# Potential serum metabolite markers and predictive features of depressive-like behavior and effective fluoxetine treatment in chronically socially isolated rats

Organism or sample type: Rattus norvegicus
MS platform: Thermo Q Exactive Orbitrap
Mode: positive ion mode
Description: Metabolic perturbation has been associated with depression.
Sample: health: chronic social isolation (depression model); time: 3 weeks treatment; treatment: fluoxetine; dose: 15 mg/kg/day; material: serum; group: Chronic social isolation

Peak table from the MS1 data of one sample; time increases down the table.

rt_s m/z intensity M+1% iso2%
279 268.103 1.8e5 - -
279 163.123 1.3e5 - -
279 134.052 9.6e4 - -
279 157.076 8.1e4 - -
279 369.383 8.1e4 - -
279 364.095 6.8e4 - -
279 317.185 6.7e4 - -
279 82.052 4.5e4 - -
279 134.068 4.5e4 - -
279 183.068 4.4e4 - -
279 237.092 4.2e4 - -
279 516.317 3.1e4 - -
279 96.057 2.7e4 - -
279 105.033 2.6e4 - -
282 708.140 7.5e5 25 15
282 478.105 5.0e5 22 9
282 118.065 3.7e5 8 -
282 406.352 2.5e5 - -
282 106.065 2.4e5 - -
282 461.078 2.1e5 - -
282 313.320 1.1e5 - -
282 135.057 1.0e5 - -
282 691.114 9.1e4 - -
282 498.287 8.9e4 - -
282 249.101 7.2e4 - -
282 247.086 6.1e4 - -
282 253.024 4.3e4 - -
282 117.057 4.2e4 - -
282 116.049 4.1e4 - -
282 215.996 3.9e4 - -
282 480.276 3.8e4 - -
282 713.094 3.8e4 - -
282 265.096 3.6e4 - -
282 86.023 2.9e4 - -
286 136.039 2.7e5 - -
286 182.154 1.9e5 - -
286 134.064 1.5e5 - -
286 154.049 1.5e5 - -
286 234.006 9.9e4 - -
286 131.045 8.2e4 - -
286 330.165 6.2e4 - -
286 369.085 5.0e4 - -
286 462.266 4.6e4 - -
286 251.032 4.0e4 - -
286 134.077 2.3e4 - -
286 483.060 2.1e4 - -
289 121.039 3.9e5 - -
289 306.263 3.4e5 18 -
289 184.096 2.5e5 - -
289 297.101 1.3e5 - -
289 158.096 3.8e4 - -
289 71.060 3.4e4 - -
289 159.124 2.4e4 - -
292 146.980 9.5e5 - -
292 144.065 3.8e5 8 -
292 209.072 3.1e5 15 -
292 191.081 2.9e5 - -
292 137.045 2.8e5 - -
292 366.335 2.5e5 26 -
292 105.043 1.8e5 - -
292 125.107 1.8e5 - -
292 285.289 1.7e5 - -
292 176.164 1.4e5 - -
292 390.335 1.2e5 37 -
292 245.091 1.2e5 - -
292 145.985 1.1e5 - -
292 343.339 1.1e5 - -
292 308.116 8.6e4 - -
292 140.047 7.5e4 - -
292 103.955 6.3e4 - -
292 199.144 5.9e4 - -
292 378.320 4.8e4 - -
292 423.274 4.8e4 - -
292 257.980 4.5e4 - -
292 189.080 4.1e4 - -
292 156.041 4.1e4 - -
292 227.138 3.3e4 - -
292 183.091 3.1e4 - -
292 87.100 3.0e4 - -
292 586.357 3.0e4 - -
292 129.138 3.0e4 - -
292 115.075 2.6e4 - -
292 372.346 2.5e4 - -
292 391.283 2.3e4 - -
292 162.022 1.9e4 - -
295 280.153 1.1e5 - -
295 151.058 9.5e4 - -
295 279.097 4.3e4 - -
295 276.097 3.0e4 - -
299 144.138 1.3e6 9 -
299 219.174 6.9e5 21 -
299 225.123 3.6e5 9 -
299 301.138 1.3e5 - -
299 243.133 1.1e5 - -
299 585.270 1.1e5 43 -
299 199.021 1.1e5 - -
299 340.250 9.2e4 - -
299 137.059 6.0e4 - -
299 83.080 4.8e4 - -
299 296.004 3.4e4 - -
299 254.093 2.1e4 - -
302 136.061 1.6e6 11 -
302 204.138 1.1e6 14 -
302 177.039 5.8e5 6 -
302 194.066 5.5e5 8 -
302 98.060 2.9e5 - -
302 325.084 2.4e5 18 -
302 291.048 1.7e5 - -
302 129.018 1.2e5 - -
302 265.110 1.0e5 - -
302 149.107 7.3e4 - -
302 141.018 6.1e4 - -
302 250.038 5.8e4 - -
302 95.013 5.6e4 - -
302 564.064 5.4e4 - -
302 113.023 4.5e4 - -
302 572.341 4.0e4 - -
302 134.071 3.7e4 - -
302 226.180 3.6e4 - -
302 274.022 3.1e4 - -
302 240.195 3.1e4 - -
302 458.201 3.1e4 - -
302 111.007 3.1e4 - -
302 221.003 2.9e4 - -
305 134.096 9.5e5 10 -
305 173.096 2.2e5 - -
305 569.140 1.9e5 - -
305 620.202 1.5e5 - -
305 156.138 1.3e5 - -
305 347.066 6.8e4 - -
305 81.047 4.0e4 - -
305 359.232 3.1e4 - -
305 308.169 2.3e4 - -
305 450.378 2.1e4 - -
308 484.204 1.2e6 23 -
308 542.246 4.7e5 26 -
308 214.180 1.9e5 14 -
308 129.066 1.7e5 - -
308 537.133 6.2e4 - -
308 150.091 3.4e4 - -
308 346.257 3.4e4 - -
308 221.099 2.4e4 - -
308 249.105 2.1e4 - -
308 95.056 2.0e4 - -
308 233.050 2.0e4 - -
312 269.074 5.7e4 - -
312 186.149 5.6e4 - -
312 350.289 4.3e4 - -
312 83.041 3.5e4 - -
312 220.100 3.2e4 - -
312 319.138 2.9e4 - -
312 202.143 2.8e4 - -
312 61.042 2.2e4 - -
315 247.128 1.1e6 11 -
315 137.107 6.2e5 9 -
315 124.112 6.1e5 8 -
315 171.076 5.1e5 7 -
315 129.066 3.8e5 - -
315 172.060 3.6e5 5 -
315 187.107 1.9e5 - -
315 267.097 1.2e5 - -
315 120.044 1.1e5 - -
315 184.060 9.9e4 - -
315 227.043 7.3e4 - -
315 147.076 7.2e4 - -
315 238.111 6.8e4 - -
315 115.050 6.0e4 - -
315 169.097 5.9e4 - -
315 190.107 5.8e4 - -
315 560.429 4.5e4 - -
315 269.149 4.5e4 - -
315 222.097 4.3e4 - -
315 142.086 4.2e4 - -
315 148.112 3.6e4 - -
315 102.037 3.3e4 - -
315 114.128 3.2e4 - -
315 211.107 3.1e4 - -
315 238.115 2.8e4 - -
315 219.112 2.7e4 - -
315 210.112 2.6e4 - -
315 231.097 2.5e4 - -
315 369.353 2.4e4 - -
315 192.138 2.2e4 - -
315 94.065 1.9e4 - -
318 211.069 1.5e6 7 -
318 152.049 5.7e5 - -
318 90.055 5.0e5 - -
318 269.110 3.9e5 8 -
318 253.118 2.0e5 12 -
318 138.091 1.2e5 - -
318 228.195 9.7e4 - -
318 294.169 8.6e4 - -
318 263.110 8.1e4 - -
318 241.128 6.3e4 - -
318 338.341 4.9e4 - -
318 170.081 4.8e4 - -
318 131.016 4.4e4 - -
318 124.097 4.3e4 - -
318 285.084 2.5e4 - -
318 206.066 2.2e4 - -
318 126.066 2.2e4 - -
318 274.164 2.2e4 - -
318 178.086 2.0e4 - -
318 256.175 1.9e4 - -
321 116.070 7.0e5 - -
321 206.084 3.3e5 11 -
321 399.127 1.6e5 19 -
321 395.144 1.2e5 - -
321 271.128 8.2e4 - -
321 188.128 5.4e4 - -
321 234.206 5.2e4 - -
321 156.065 4.6e4 - -
321 132.011 4.5e4 - -
321 252.107 3.9e4 - -
321 143.081 3.8e4 - -
321 71.013 3.6e4 - -
321 558.326 3.4e4 - -
321 123.080 3.1e4 - -
321 192.032 3.0e4 - -
321 154.045 2.9e4 - -
321 85.039 2.7e4 - -
325 183.068 6.5e5 7 9
325 88.039 6.2e5 - -
325 130.086 4.7e5 6 -
325 512.467 2.9e5 30 -
325 158.117 2.6e5 7 -
325 254.110 1.4e5 - -
325 196.169 1.4e5 - -
325 582.290 9.9e4 - -
325 210.091 9.7e4 - -
325 160.133 7.5e4 - -
325 290.123 6.3e4 - -
325 165.058 5.6e4 - -
325 306.100 5.2e4 - -
325 318.227 5.1e4 - -
325 212.149 4.7e4 - -
325 182.081 4.6e4 - -
325 258.206 4.1e4 - -
325 223.144 2.9e4 - -
325 282.278 2.9e4 - -
325 186.076 2.7e4 - -
325 309.126 2.5e4 - -
325 216.122 2.2e4 - -
325 136.021 2.1e4 - -
328 281.106 3.3e5 14 -
328 329.127 1.6e5 - -
328 510.451 1.5e5 38 -
328 267.058 1.4e5 - -
328 293.112 1.0e5 - -
328 142.122 7.0e4 - -
328 191.045 6.6e4 - -
328 511.127 6.2e4 - -
328 550.391 5.5e4 41 -
328 207.112 4.3e4 - -
328 498.450 4.2e4 - -
328 197.092 3.3e4 - -
328 230.011 3.0e4 - -
328 204.086 2.9e4 - -
328 188.091 2.7e4 - -
328 133.076 2.7e4 - -
328 136.075 2.5e4 - -
328 100.072 2.4e4 - -
331 232.129 1.6e6 9 -
331 245.076 1.0e6 11 -
331 215.102 5.9e5 12 -
331 180.065 3.6e5 10 -
331 489.145 3.4e5 20 -
331 173.092 2.5e5 - -
331 127.086 1.6e5 - -
331 394.170 1.4e5 - -
331 145.049 1.3e5 - -
331 246.242 1.3e5 - -
331 242.032 9.9e4 - -
331 438.357 9.7e4 - -
331 484.435 7.4e4 - -
331 154.061 7.3e4 - -
331 262.103 4.8e4 - -
331 139.086 4.5e4 - -
331 242.175 2.6e4 - -
335 585.269 7.1e5 32 7
335 128.070 2.4e5 - -
335 170.117 2.0e5 13 -
335 225.006 1.5e5 - -
335 476.372 1.3e5 - -
335 257.112 1.2e5 - -
335 208.064 1.1e5 - -
335 202.053 9.2e4 - -
335 482.419 7.9e4 - -
335 503.128 4.7e4 - -
335 240.195 4.7e4 - -
335 182.048 3.8e4 - -
335 178.122 3.0e4 - -
335 186.112 2.7e4 - -
335 628.537 2.4e4 - -
335 119.060 2.4e4 - -
335 112.075 2.3e4 - -
335 121.101 2.1e4 - -
338 162.055 1.0e6 10 -
338 454.388 6.3e5 32 -
338 456.404 1.5e5 - -
338 410.325 6.3e4 - -
338 126.022 5.9e4 - -
338 184.036 5.9e4 - -
338 250.037 5.8e4 - -
338 216.195 5.2e4 - -
338 263.993 4.2e4 - -
338 202.180 3.0e4 - -
338 538.279 2.1e4 - -
341 60.045 7.2e5 - -
341 450.358 2.1e5 38 -
341 83.052 1.1e5 - -
341 442.388 7.8e4 - -
341 498.324 7.4e4 - -
341 263.087 4.5e4 - -
341 280.048 3.9e4 - -
341 133.063 3.3e4 - -
345 452.372 7.9e5 32 -
345 123.091 6.1e5 - -
345 233.113 5.1e5 10 -
345 200.164 4.0e5 12 -
345 177.138 1.5e5 - -
345 111.091 1.4e5 - -
345 163.086 1.1e5 - -
345 106.588 9.6e4 - -
345 85.027 9.4e4 - -
345 446.324 8.6e4 - -
345 440.373 7.8e4 26 -
345 516.297 6.0e4 - -
345 152.107 4.8e4 - -
345 199.180 3.3e4 - -
345 175.071 2.5e4 - -
345 298.346 2.1e4 - -
345 226.164 2.1e4 - -
345 134.027 2.0e4 - -
348 191.077 1.3e6 5 -
348 414.357 8.6e5 29 -
348 210.076 7.2e5 13 -
348 88.039 6.6e5 - -
348 213.059 4.9e5 - -
348 412.341 3.6e5 31 -
348 108.068 3.6e5 - -
348 533.324 3.3e5 29 -
348 82.048 3.0e5 - -
348 350.120 2.4e5 - -
348 310.128 2.1e5 16 -
348 208.096 2.1e5 - -
348 148.071 1.6e5 - -
348 162.091 1.0e5 - -
348 131.045 9.4e4 - -
348 337.162 8.6e4 - -
348 480.276 7.0e4 - -
348 445.286 6.7e4 - -
348 498.287 4.4e4 - -
348 292.117 3.7e4 - -
348 139.123 3.1e4 - -
348 85.025 2.6e4 - -
348 139.111 2.6e4 - -
348 103.054 2.0e4 - -
351 338.165 9.4e5 6 -
351 422.325 6.8e5 25 -
351 158.154 2.5e5 - -
351 384.310 1.1e5 - -
351 85.026 6.5e4 - -
351 328.159 6.4e4 - -
351 420.309 5.4e4 - -
351 478.261 3.8e4 - -
351 135.091 3.3e4 - -
351 196.133 3.0e4 - -
351 285.334 2.7e4 - -
351 165.046 2.6e4 - -
351 114.128 2.5e4 - -
351 124.087 2.0e4 - -
355 396.310 1.2e6 24 -
355 394.294 3.7e5 27 -
355 127.050 3.0e5 - -
355 514.282 2.8e5 28 -
355 85.027 1.2e5 - -
355 300.289 8.3e4 - -
355 209.128 6.1e4 - -
355 841.411 3.6e4 - -
355 249.134 2.6e4 - -
358 386.325 7.2e5 28 -
358 531.308 3.9e5 29 -
358 147.091 1.6e5 - -
358 807.427 6.3e4 42 -
358 63.274 6.2e4 - -
358 181.079 6.2e4 - -
358 270.206 5.9e4 - -
358 168.138 3.9e4 - -
358 235.089 2.9e4 - -
361 271.092 1.1e6 11 -
361 492.185 2.1e5 - -
361 118.122 1.9e5 - -
361 154.122 9.3e4 - -
361 146.117 7.3e4 - -
361 392.278 4.0e4 - -
365 241.079 1.1e6 9 -
365 130.050 6.0e5 - -
365 184.060 2.9e5 - -
365 308.221 2.8e5 - -
